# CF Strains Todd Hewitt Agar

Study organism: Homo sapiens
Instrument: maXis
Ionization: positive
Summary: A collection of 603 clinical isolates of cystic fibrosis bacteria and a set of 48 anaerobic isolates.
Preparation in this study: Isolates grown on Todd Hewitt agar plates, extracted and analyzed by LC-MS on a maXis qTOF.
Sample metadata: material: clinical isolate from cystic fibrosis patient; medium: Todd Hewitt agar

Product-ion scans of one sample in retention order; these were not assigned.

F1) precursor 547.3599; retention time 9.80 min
peak_list = {547.356: 18, 545.516: 7, 545.414: 9, 545.356: 11, 544.546: 10, 531.566: 7, 529.144: 11, 514.284: 7, 486.366: 8, 473.277: 7, 454.295: 8, 415.267: 8, 414.266: 20, 413.859: 10, 413.369: 17, 413.264: 66, 413.220: 10, 409.096: 7, 396.303: 15, 353.130: 8, 319.158: 11, 302.139: 10, 301.139: 25, 287.106: 13, 273.183: 10, 259.183: 8, 258.284: 7, 236.169: 12, 222.103: 10, 189.020: 14, 175.852: 11, 174.030: 11, 171.004: 10, 157.084: 100, 135.114: 13, 95.085: 15}

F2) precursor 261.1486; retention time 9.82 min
peak_list = {216.095: 8, 203.128: 10, 202.085: 14, 190.085: 4, 189.075: 16, 188.071: 33, 188.048: 12, 185.876: 11, 185.126: 13, 185.099: 8, 184.105: 10, 180.955: 9, 177.067: 19, 176.871: 4, 176.834: 4, 176.069: 14, 175.063: 100, 169.085: 7, 168.081: 6, 166.977: 9, 162.051: 10, 150.027: 6, 147.068: 33, 146.059: 31, 133.052: 10, 130.064: 9, 129.057: 7, 120.078: 8, 118.069: 7, 103.051: 8, 80.909: 8}

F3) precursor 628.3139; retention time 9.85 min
peak_list = {628.322: 22, 626.281: 12, 607.470: 11, 590.013: 14, 533.350: 12, 512.341: 10, 499.287: 18, 498.278: 33, 497.392: 12, 497.277: 100, 497.232: 11, 497.161: 13, 463.369: 17, 441.272: 11, 441.225: 23, 414.267: 15, 413.280: 13, 369.009: 10, 350.747: 10, 320.156: 13, 319.225: 11, 311.298: 12, 301.141: 12, 298.166: 10, 297.766: 13, 281.168: 16, 242.284: 43, 240.234: 11, 229.147: 11, 223.070: 22, 219.091: 11, 213.069: 14, 200.133: 13, 165.084: 15, 117.089: 15, 55.043: 12}

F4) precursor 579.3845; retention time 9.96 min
peak_list = {579.384: 100, 577.515: 18, 577.437: 11, 577.371: 39, 576.418: 23, 539.293: 11, 528.591: 11, 523.266: 12, 503.271: 13, 496.391: 14, 476.318: 12, 467.256: 16, 439.195: 18, 425.317: 13, 424.031: 14, 417.238: 13, 413.264: 12, 410.940: 20, 402.238: 11, 396.831: 15, 384.735: 13, 353.153: 12, 328.217: 13, 320.225: 12, 296.971: 16, 281.212: 13, 279.202: 13, 277.203: 19, 231.152: 15, 212.159: 11, 176.058: 15, 146.152: 11, 117.093: 12, 109.099: 13, 87.044: 14, 79.055: 11}

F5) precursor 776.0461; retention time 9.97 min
peak_list = {774.517: 19, 773.586: 100, 633.571: 16, 630.343: 16, 578.525: 14, 569.333: 15, 505.208: 13, 499.269: 14, 494.347: 16, 474.753: 16, 429.287: 14, 415.255: 14, 407.301: 19, 349.257: 15, 331.242: 13, 273.193: 17, 244.165: 25, 235.165: 14, 234.176: 14, 233.178: 23, 232.157: 15, 229.156: 18, 215.143: 15, 204.155: 15, 200.127: 16, 187.128: 35, 186.121: 35, 177.122: 18, 176.139: 14, 159.132: 16, 157.102: 18, 146.109: 19, 118.088: 16, 117.090: 44, 115.082: 19, 87.051: 18}

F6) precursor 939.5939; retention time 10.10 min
peak_list = {939.593: 100, 937.237: 3, 936.635: 3, 911.809: 3, 867.783: 3, 776.444: 3, 750.429: 4, 749.427: 5, 732.413: 3, 698.208: 3, 694.369: 3, 676.344: 3, 675.344: 3, 620.329: 3, 607.638: 3, 583.292: 3, 583.009: 3, 581.237: 6, 552.503: 3, 531.012: 3, 528.319: 3, 528.290: 3, 527.301: 4, 492.762: 3, 473.264: 4, 471.237: 5, 445.156: 3, 344.779: 3, 323.195: 3, 285.804: 4, 267.128: 4, 245.218: 2, 230.138: 3, 220.182: 3, 169.042: 3, 162.077: 4}

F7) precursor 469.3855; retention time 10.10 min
peak_list = {469.388: 100, 467.431: 3, 467.379: 4, 467.349: 4, 467.319: 4, 467.117: 3, 466.495: 4, 466.438: 5, 466.346: 4, 452.412: 3, 429.307: 4, 427.263: 3, 426.273: 4, 425.293: 3, 421.328: 5, 415.498: 5, 408.779: 3, 405.270: 6, 402.302: 3, 385.172: 3, 382.189: 4, 381.261: 3, 379.783: 4, 361.790: 2, 359.770: 3, 349.119: 3, 318.246: 3, 309.268: 3, 271.323: 3, 232.139: 6, 227.093: 4, 176.187: 6, 175.031: 4, 157.062: 3, 109.099: 4}

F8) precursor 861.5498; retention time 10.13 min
peak_list = {861.557: 12, 859.566: 6, 858.541: 7, 788.476: 5, 787.484: 8, 733.413: 5, 732.411: 9, 731.413: 23, 694.368: 8, 693.358: 13, 676.357: 6, 675.346: 36, 639.419: 6, 637.302: 17, 620.290: 10, 619.286: 28, 584.374: 9, 583.361: 8, 583.240: 7, 582.235: 23, 581.237: 37, 565.233: 6, 564.227: 21, 563.227: 21, 529.310: 10, 528.303: 35, 527.298: 95, 472.241: 21, 471.238: 72, 438.450: 5, 417.178: 5, 416.178: 40, 415.250: 11, 415.176: 100, 219.172: 13, 149.058: 10}

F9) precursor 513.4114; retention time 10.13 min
peak_list = {513.412: 100, 511.399: 4, 511.308: 3, 510.005: 4, 509.480: 3, 504.199: 3, 489.867: 3, 485.166: 4, 471.221: 3, 470.332: 3, 469.313: 5, 460.887: 3, 452.526: 3, 451.068: 4, 436.774: 3, 426.800: 7, 425.268: 3, 406.784: 3, 381.793: 3, 329.191: 3, 319.297: 4, 311.298: 4, 301.203: 4, 289.090: 5, 287.103: 3, 285.267: 3, 284.301: 4, 283.259: 10, 282.828: 3, 258.275: 4, 257.260: 4, 256.264: 6, 223.159: 4, 215.134: 3, 210.134: 3, 154.089: 3}

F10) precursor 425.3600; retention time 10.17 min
peak_list = {425.360: 100, 423.458: 3, 423.201: 3, 391.200: 5, 391.038: 2, 385.714: 3, 346.113: 4, 325.207: 4, 308.063: 3, 299.257: 4, 293.235: 4, 282.280: 3, 257.104: 2, 247.255: 4, 219.065: 3, 184.886: 4, 173.134: 3, 163.060: 4, 162.135: 2, 127.891: 6, 125.092: 5, 117.074: 5, 109.097: 5, 79.961: 3, 79.051: 4}

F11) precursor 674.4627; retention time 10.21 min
peak_list = {674.461: 100, 671.547: 14, 575.497: 13, 563.336: 11, 534.370: 11, 505.306: 11, 486.344: 11, 477.307: 11, 421.265: 11, 410.251: 11, 391.279: 21, 365.186: 10, 350.194: 10, 335.216: 16, 306.211: 10, 295.139: 18, 294.173: 12, 294.133: 50, 293.176: 16, 258.223: 15, 250.144: 12, 249.129: 12, 248.124: 11, 237.142: 13, 230.126: 22, 223.162: 15, 221.088: 11, 220.137: 13, 203.133: 16, 184.983: 12, 175.133: 14, 161.134: 10, 153.065: 11, 152.077: 14, 117.089: 13, 87.045: 17}

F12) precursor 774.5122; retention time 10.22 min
peak_list = {774.512: 100, 772.485: 10, 771.560: 6, 761.198: 6, 759.444: 7, 715.559: 5, 715.497: 5, 714.491: 13, 712.476: 6, 656.471: 8, 615.276: 6, 603.374: 6, 602.528: 5, 599.341: 5, 596.414: 5, 575.626: 6, 513.026: 5, 506.151: 5, 491.346: 5, 430.288: 6, 408.236: 5, 400.235: 5, 379.256: 5, 372.228: 7, 351.159: 5, 334.161: 18, 332.147: 5, 306.171: 5, 299.257: 5, 279.119: 5, 225.147: 5, 219.177: 5, 202.972: 5, 175.029: 6, 161.118: 5, 132.988: 6}

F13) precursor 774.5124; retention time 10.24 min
peak_list = {774.512: 100, 772.488: 13, 771.997: 7, 771.555: 6, 715.488: 12, 714.497: 6, 679.488: 6, 655.476: 9, 654.471: 8, 609.393: 5, 604.374: 5, 515.334: 6, 499.088: 7, 489.282: 5, 398.130: 5, 369.189: 5, 352.179: 8, 335.154: 5, 334.172: 6, 333.148: 6, 323.145: 6, 317.201: 5, 316.156: 5, 304.150: 5, 302.806: 5, 295.121: 5, 255.188: 5, 252.120: 5, 219.174: 6, 217.151: 5, 212.130: 5, 195.003: 5, 175.128: 9, 174.156: 5, 110.071: 6, 88.046: 6}

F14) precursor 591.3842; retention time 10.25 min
peak_list = {591.382: 100, 588.875: 15, 588.479: 14, 588.368: 19, 570.325: 13, 565.389: 15, 552.351: 22, 533.383: 14, 532.389: 13, 531.369: 34, 479.261: 17, 474.291: 17, 461.386: 13, 459.313: 15, 421.244: 20, 417.230: 17, 375.245: 15, 335.219: 23, 310.310: 25, 307.141: 15, 304.157: 13, 274.785: 13, 250.884: 15, 249.140: 13, 230.072: 12, 213.074: 25, 209.898: 13, 207.145: 14, 194.135: 13, 193.048: 14, 177.112: 16, 175.897: 12, 165.059: 13, 137.058: 14, 81.072: 13, 65.078: 12}

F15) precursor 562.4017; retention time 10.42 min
peak_list = {560.521: 69, 560.377: 44, 559.604: 24, 559.515: 35, 559.388: 84, 517.326: 40, 516.315: 36, 515.311: 38, 505.355: 28, 503.333: 24, 485.314: 27, 476.287: 22, 475.303: 48, 437.085: 30, 429.200: 23, 420.253: 27, 419.235: 32, 364.180: 28, 363.170: 84, 327.303: 43, 325.113: 26, 321.211: 23, 310.318: 55, 310.096: 34, 309.299: 32, 307.109: 35, 299.306: 30, 282.323: 26, 282.278: 100, 281.299: 27, 209.055: 29, 183.130: 24, 174.051: 30, 165.113: 31, 162.049: 26, 134.086: 27}

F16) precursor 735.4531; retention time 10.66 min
peak_list = {735.455: 100, 733.688: 12, 733.490: 12, 732.617: 13, 731.579: 12, 698.890: 14, 655.056: 12, 620.529: 11, 618.505: 14, 617.508: 38, 607.480: 12, 607.397: 11, 604.505: 13, 591.505: 13, 563.481: 11, 563.434: 11, 547.007: 11, 492.267: 11, 461.403: 14, 458.308: 15, 416.370: 12, 391.297: 13, 380.240: 16, 363.269: 16, 355.203: 12, 314.213: 11, 301.219: 15, 288.202: 18, 276.941: 17, 240.062: 13, 226.949: 14, 167.984: 18, 161.084: 13, 135.003: 15, 131.042: 16, 87.043: 14}

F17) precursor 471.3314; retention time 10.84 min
peak_list = {471.329: 100, 469.393: 17, 469.326: 21, 465.349: 6, 449.276: 8, 431.303: 5, 429.311: 7, 427.291: 10, 425.288: 9, 387.845: 10, 385.222: 10, 365.197: 11, 357.176: 9, 330.179: 6, 287.170: 9, 279.298: 10, 255.051: 9, 252.269: 6, 237.087: 10, 235.238: 7, 213.240: 11, 185.893: 8, 184.888: 14, 176.065: 12, 173.113: 9, 161.016: 9, 135.003: 13, 85.997: 9}

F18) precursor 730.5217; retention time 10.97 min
peak_list = {730.521: 100, 728.500: 17, 728.035: 10, 727.894: 9, 727.526: 9, 727.473: 27, 726.406: 9, 691.281: 9, 689.474: 10, 687.437: 12, 686.428: 11, 685.430: 11, 685.268: 9, 684.482: 13, 633.947: 12, 621.364: 11, 616.984: 11, 589.527: 11, 537.472: 11, 487.326: 10, 400.840: 10, 339.023: 10, 331.030: 11, 324.902: 10, 270.005: 9, 239.090: 9, 215.164: 11, 200.955: 9, 195.097: 10, 186.129: 10, 175.036: 9, 157.127: 10, 151.143: 9, 117.091: 11, 99.081: 11, 82.074: 11}

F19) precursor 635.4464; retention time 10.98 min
peak_list = {635.443: 73, 633.539: 15, 633.430: 100, 632.641: 15, 632.561: 13, 632.408: 10, 629.845: 14, 617.399: 12, 600.115: 13, 574.487: 10, 564.464: 10, 523.317: 17, 522.303: 10, 521.299: 16, 482.337: 10, 396.922: 15, 375.303: 13, 368.105: 10, 352.798: 11, 346.157: 11, 343.124: 14, 314.865: 10, 289.070: 12, 282.273: 11, 281.986: 11, 267.161: 13, 261.164: 11, 261.091: 11, 259.010: 14, 242.285: 13, 226.947: 19, 203.125: 11, 192.915: 12, 185.129: 10, 163.012: 11, 101.067: 13}

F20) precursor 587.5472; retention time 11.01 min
peak_list = {587.548: 100, 585.397: 4, 574.644: 5, 567.405: 5, 514.445: 8, 496.927: 4, 496.830: 5, 477.247: 4, 391.954: 4, 383.944: 4, 359.155: 4, 346.782: 5, 313.280: 6, 313.248: 8, 311.832: 5, 281.035: 4, 274.970: 4, 260.846: 4, 226.869: 6, 218.953: 4, 211.115: 4, 175.133: 4, 139.081: 5, 131.087: 5, 126.052: 5, 90.976: 5}

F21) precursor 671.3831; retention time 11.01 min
peak_list = {671.384: 100, 669.433: 18, 669.365: 10, 652.428: 11, 644.527: 11, 633.406: 10, 606.511: 12, 603.514: 10, 588.542: 12, 575.502: 15, 566.505: 11, 565.503: 9, 535.395: 9, 513.350: 9, 505.034: 11, 439.274: 13, 435.213: 12, 390.009: 10, 353.893: 16, 332.923: 14, 327.080: 13, 315.080: 9, 304.198: 9, 257.225: 10, 254.918: 11, 242.000: 9, 233.917: 13, 233.027: 9, 216.935: 13, 216.098: 9, 206.893: 12, 194.917: 11, 163.007: 11, 133.980: 9, 90.978: 15, 80.947: 11}

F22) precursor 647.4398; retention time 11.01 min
peak_list = {647.441: 100, 645.502: 15, 630.418: 12, 608.005: 23, 606.981: 10, 584.791: 11, 548.501: 11, 546.394: 12, 536.359: 12, 535.427: 10, 530.018: 12, 496.533: 10, 490.360: 16, 462.282: 12, 378.233: 18, 346.205: 14, 342.770: 10, 304.161: 14, 298.024: 10, 288.003: 10, 287.194: 12, 286.142: 16, 276.158: 10, 270.221: 11, 246.149: 14, 244.058: 12, 241.215: 10, 228.804: 14, 217.931: 11, 191.128: 11, 176.113: 12, 176.068: 12, 109.099: 12, 89.060: 16, 81.070: 19, 80.948: 12}

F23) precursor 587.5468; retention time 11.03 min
peak_list = {587.545: 100, 585.542: 5, 573.382: 6, 534.292: 7, 523.375: 5, 502.687: 5, 498.160: 5, 478.307: 6, 461.318: 6, 460.337: 5, 452.366: 6, 438.275: 6, 410.259: 6, 389.255: 5, 374.248: 6, 337.962: 5, 324.895: 7, 314.869: 5, 311.313: 6, 286.157: 5, 273.153: 6, 256.912: 5, 252.161: 6, 249.153: 8, 244.167: 6, 215.059: 6, 211.034: 6, 177.061: 5, 162.994: 7, 158.964: 5, 144.081: 6, 134.999: 5, 132.988: 5, 124.080: 5, 118.970: 6, 111.122: 7}

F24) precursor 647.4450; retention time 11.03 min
peak_list = {647.450: 100, 645.491: 17, 644.461: 12, 626.386: 11, 623.370: 14, 589.457: 17, 579.003: 11, 550.500: 13, 535.326: 14, 522.448: 13, 507.969: 12, 478.946: 10, 416.289: 11, 396.363: 17, 350.182: 10, 350.149: 15, 345.211: 11, 333.010: 11, 323.159: 12, 322.156: 11, 320.908: 11, 313.048: 11, 304.150: 10, 298.237: 12, 286.151: 11, 278.104: 11, 243.949: 11, 242.288: 14, 220.949: 12, 211.057: 12, 193.048: 12, 190.126: 13, 175.030: 10, 123.011: 11, 99.083: 10, 82.953: 12}

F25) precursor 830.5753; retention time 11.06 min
peak_list = {830.575: 100, 828.573: 25, 828.007: 12, 822.662: 14, 813.553: 14, 773.550: 11, 769.547: 14, 763.501: 18, 755.506: 20, 719.457: 11, 716.330: 13, 713.455: 12, 664.390: 11, 658.414: 11, 629.066: 11, 627.034: 11, 569.353: 10, 448.303: 13, 420.783: 13, 409.262: 11, 391.231: 10, 378.812: 11, 362.751: 12, 362.089: 12, 357.034: 12, 345.780: 12, 334.216: 14, 302.972: 11, 295.115: 20, 288.165: 16, 286.988: 10, 235.910: 14, 199.133: 10, 197.076: 13, 120.087: 15, 108.028: 11}

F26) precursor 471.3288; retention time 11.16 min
peak_list = {471.331: 100, 469.449: 6, 469.393: 23, 469.359: 8, 469.317: 6, 429.320: 14, 428.398: 12, 428.307: 9, 391.927: 8, 379.195: 15, 371.155: 5, 359.080: 10, 338.277: 9, 299.257: 14, 297.167: 7, 289.128: 12, 283.805: 11, 274.146: 8, 266.109: 10, 254.982: 6, 253.252: 13, 243.096: 10, 241.083: 10, 229.219: 13, 217.087: 9, 216.917: 7, 176.060: 21, 152.141: 10, 148.084: 7, 147.120: 10}

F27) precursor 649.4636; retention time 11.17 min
peak_list = {649.464: 100, 647.442: 40, 590.449: 7, 589.442: 6, 546.403: 4, 538.341: 12, 537.340: 6, 535.321: 8, 534.655: 4, 523.858: 4, 483.652: 4, 477.320: 9, 439.704: 4, 432.332: 4, 427.690: 4, 423.217: 5, 410.267: 4, 365.195: 6, 298.017: 4, 245.131: 4, 229.068: 4, 226.962: 4, 213.076: 9, 212.003: 4, 191.141: 4, 175.034: 5, 174.052: 4, 170.970: 5, 164.110: 4, 164.024: 4, 162.052: 4, 151.076: 5, 149.061: 7, 139.075: 4, 99.114: 4, 53.917: 4}

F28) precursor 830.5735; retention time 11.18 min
peak_list = {830.577: 100, 828.561: 21, 821.533: 8, 791.025: 7, 771.570: 8, 771.533: 9, 770.540: 8, 749.430: 7, 744.904: 7, 727.005: 8, 719.430: 6, 718.449: 12, 710.543: 8, 658.418: 10, 629.021: 8, 617.509: 11, 563.387: 7, 546.315: 8, 523.016: 7, 497.370: 9, 477.933: 8, 429.278: 9, 380.935: 7, 363.145: 7, 352.171: 11, 334.178: 7, 316.150: 6, 311.130: 8, 296.167: 9, 291.868: 7, 242.285: 8, 229.066: 7, 224.924: 7, 175.036: 9, 158.969: 7, 83.957: 8}

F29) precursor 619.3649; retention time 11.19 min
peak_list = {619.363: 100, 617.501: 15, 617.385: 9, 616.588: 10, 616.530: 9, 616.456: 9, 614.586: 13, 595.391: 8, 594.402: 12, 580.013: 10, 575.393: 9, 573.573: 12, 573.387: 11, 573.301: 12, 561.534: 15, 561.501: 10, 560.376: 10, 551.382: 9, 548.995: 9, 540.019: 10, 436.247: 11, 399.158: 13, 385.320: 8, 379.195: 12, 352.802: 10, 332.053: 12, 310.836: 12, 275.108: 14, 247.180: 10, 218.912: 10, 216.923: 15, 184.891: 11, 176.072: 16, 175.028: 12, 132.100: 10, 123.112: 11}

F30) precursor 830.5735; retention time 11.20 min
peak_list = {830.574: 100, 829.056: 9, 828.548: 25, 821.789: 11, 772.570: 9, 770.557: 12, 762.495: 16, 731.955: 12, 705.000: 9, 704.467: 12, 701.969: 9, 667.108: 10, 658.454: 10, 640.404: 10, 624.929: 10, 624.368: 9, 614.384: 12, 604.315: 9, 520.850: 11, 508.345: 9, 475.320: 9, 460.166: 10, 414.761: 11, 405.962: 10, 378.908: 10, 370.944: 9, 352.182: 12, 334.169: 11, 319.229: 10, 277.103: 17, 242.148: 15, 200.121: 12, 176.929: 9, 175.133: 12, 143.109: 10, 97.049: 11}

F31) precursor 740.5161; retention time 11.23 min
peak_list = {740.519: 36, 738.546: 33, 738.495: 27, 737.476: 34, 736.506: 50, 736.466: 38, 702.425: 31, 701.429: 93, 698.428: 31, 697.478: 54, 630.402: 40, 617.511: 29, 599.525: 53, 577.514: 33, 546.998: 27, 452.974: 33, 449.116: 27, 309.194: 47, 309.146: 31, 308.150: 60, 306.126: 27, 288.138: 26, 287.184: 38, 259.208: 32, 251.102: 29, 244.114: 27, 242.158: 29, 242.000: 27, 233.091: 35, 216.943: 31, 185.097: 28, 182.021: 30, 167.986: 30, 164.007: 88, 145.996: 28, 120.969: 100}

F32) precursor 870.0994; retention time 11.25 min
peak_list = {867.557: 49, 867.086: 29, 749.017: 31, 724.949: 33, 533.330: 45, 530.393: 32, 354.896: 36, 320.218: 61, 319.208: 30, 316.978: 34, 316.203: 34, 313.192: 36, 295.271: 30, 293.225: 34, 292.242: 29, 288.185: 41, 287.686: 30, 284.720: 39, 261.175: 52, 258.165: 69, 235.098: 41, 234.173: 30, 233.173: 51, 229.144: 41, 215.146: 45, 204.129: 33, 203.129: 100, 201.124: 33, 200.125: 51, 157.102: 46, 150.930: 33, 117.106: 49, 91.921: 39, 87.045: 91, 79.055: 38}

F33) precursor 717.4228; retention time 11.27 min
peak_list = {715.462: 12, 714.499: 10, 704.652: 11, 683.567: 15, 672.469: 14, 662.373: 11, 640.304: 11, 605.523: 16, 604.349: 10, 583.302: 12, 577.519: 48, 573.487: 12, 557.913: 11, 546.427: 10, 506.420: 12, 498.285: 30, 497.278: 100, 496.475: 10, 480.278: 12, 455.941: 11, 448.653: 11, 314.083: 10, 307.112: 11, 258.888: 16, 243.144: 14, 238.958: 14, 217.192: 14, 216.958: 12, 203.065: 11, 195.136: 12, 193.158: 14, 164.005: 24, 162.047: 14, 158.962: 11, 133.086: 11, 111.116: 12}

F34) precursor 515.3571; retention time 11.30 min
peak_list = {515.354: 100, 513.702: 10, 513.459: 7, 513.409: 13, 512.506: 14, 481.460: 10, 474.325: 7, 472.296: 11, 471.316: 6, 469.349: 6, 469.294: 8, 414.260: 7, 411.283: 9, 363.801: 6, 362.815: 11, 359.212: 10, 327.156: 9, 310.139: 8, 284.271: 8, 283.261: 25, 257.274: 8, 256.266: 12, 255.935: 6, 237.038: 8, 195.103: 8, 186.979: 6, 184.889: 10, 176.064: 7, 175.032: 17, 173.022: 11, 158.967: 8, 142.902: 5, 135.006: 9, 129.051: 8, 101.063: 7, 90.974: 9}

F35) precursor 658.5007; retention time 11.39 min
peak_list = {658.499: 100, 656.487: 54, 631.148: 8, 601.453: 9, 593.797: 7, 593.032: 7, 574.340: 7, 564.464: 6, 548.384: 11, 546.373: 20, 545.367: 19, 544.358: 15, 532.993: 6, 434.255: 8, 432.235: 25, 416.249: 7, 409.234: 7, 318.775: 6, 295.196: 7, 271.982: 7, 261.091: 8, 258.930: 7, 255.033: 7, 244.848: 6, 243.092: 13, 237.761: 7, 225.081: 6, 221.089: 8, 216.920: 6, 184.894: 12, 176.071: 7, 169.055: 6, 165.085: 6, 151.072: 7, 89.058: 7, 87.042: 7}

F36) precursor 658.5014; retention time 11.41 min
peak_list = {658.502: 100, 656.486: 46, 601.469: 4, 595.523: 4, 563.492: 4, 548.361: 4, 547.376: 17, 546.374: 24, 545.362: 5, 544.364: 21, 483.474: 4, 477.322: 5, 455.976: 5, 438.072: 4, 434.255: 15, 432.230: 10, 414.238: 8, 389.250: 6, 370.249: 4, 370.222: 4, 360.895: 4, 322.167: 6, 322.133: 4, 316.105: 4, 305.139: 5, 288.166: 5, 274.931: 4, 254.056: 5, 241.213: 4, 226.949: 8, 225.074: 12, 179.067: 4, 142.974: 4, 111.087: 4, 87.042: 5, 52.914: 4}

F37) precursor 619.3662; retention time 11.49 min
peak_list = {619.361: 100, 617.597: 13, 617.485: 8, 617.432: 8, 617.393: 9, 616.577: 10, 616.529: 10, 601.484: 16, 583.378: 11, 580.400: 13, 575.478: 10, 572.497: 11, 563.254: 9, 562.292: 8, 559.867: 10, 559.528: 13, 515.325: 11, 505.328: 8, 384.964: 13, 371.235: 8, 368.357: 8, 364.957: 10, 360.294: 12, 325.002: 10, 298.024: 9, 255.112: 8, 255.089: 15, 245.224: 12, 225.156: 11, 208.925: 11, 208.136: 10, 203.136: 16, 191.125: 12, 164.108: 8, 162.049: 13, 105.071: 13}

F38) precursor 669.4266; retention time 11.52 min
peak_list = {667.694: 11, 667.553: 10, 667.394: 10, 667.098: 10, 632.383: 10, 631.396: 20, 630.371: 35, 629.371: 100, 629.295: 15, 627.354: 15, 626.187: 13, 612.981: 10, 607.402: 9, 604.506: 17, 603.519: 14, 540.499: 9, 503.993: 10, 500.083: 11, 443.864: 12, 399.253: 10, 382.850: 11, 380.958: 10, 380.051: 10, 371.159: 11, 229.000: 12, 204.126: 13, 200.119: 20, 182.980: 14, 176.066: 12, 175.133: 12, 148.939: 10, 147.004: 14, 136.006: 11, 115.075: 14, 113.058: 11, 90.976: 11}

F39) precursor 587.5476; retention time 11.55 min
peak_list = {587.546: 100, 585.518: 9, 585.430: 9, 584.440: 8, 543.303: 9, 519.258: 8, 506.997: 6, 457.160: 8, 454.974: 9, 450.997: 7, 447.289: 8, 425.419: 8, 384.197: 6, 379.338: 8, 377.200: 7, 335.150: 7, 324.099: 6, 316.971: 9, 312.183: 8, 284.803: 6, 275.042: 8, 245.081: 10, 227.036: 7, 226.957: 10, 216.921: 12, 214.965: 6, 199.130: 7, 177.125: 6, 176.063: 8, 167.042: 8, 166.164: 6, 159.970: 8, 148.931: 9, 132.992: 7, 83.051: 11, 69.959: 7}

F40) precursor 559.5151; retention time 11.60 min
peak_list = {559.513: 100, 557.493: 20, 557.441: 18, 557.408: 14, 557.354: 14, 515.319: 18, 489.303: 11, 412.000: 11, 395.133: 13, 338.167: 16, 333.159: 14, 327.224: 13, 311.323: 12, 301.003: 18, 299.123: 14, 287.976: 11, 284.968: 14, 283.152: 11, 281.258: 11, 280.922: 12, 218.919: 13, 216.921: 15, 205.158: 13, 204.010: 16, 200.958: 14, 176.064: 21, 172.037: 12, 162.051: 23, 161.071: 12, 158.968: 13, 135.004: 14, 133.091: 13, 132.990: 11, 91.005: 17, 82.946: 12, 80.948: 14}
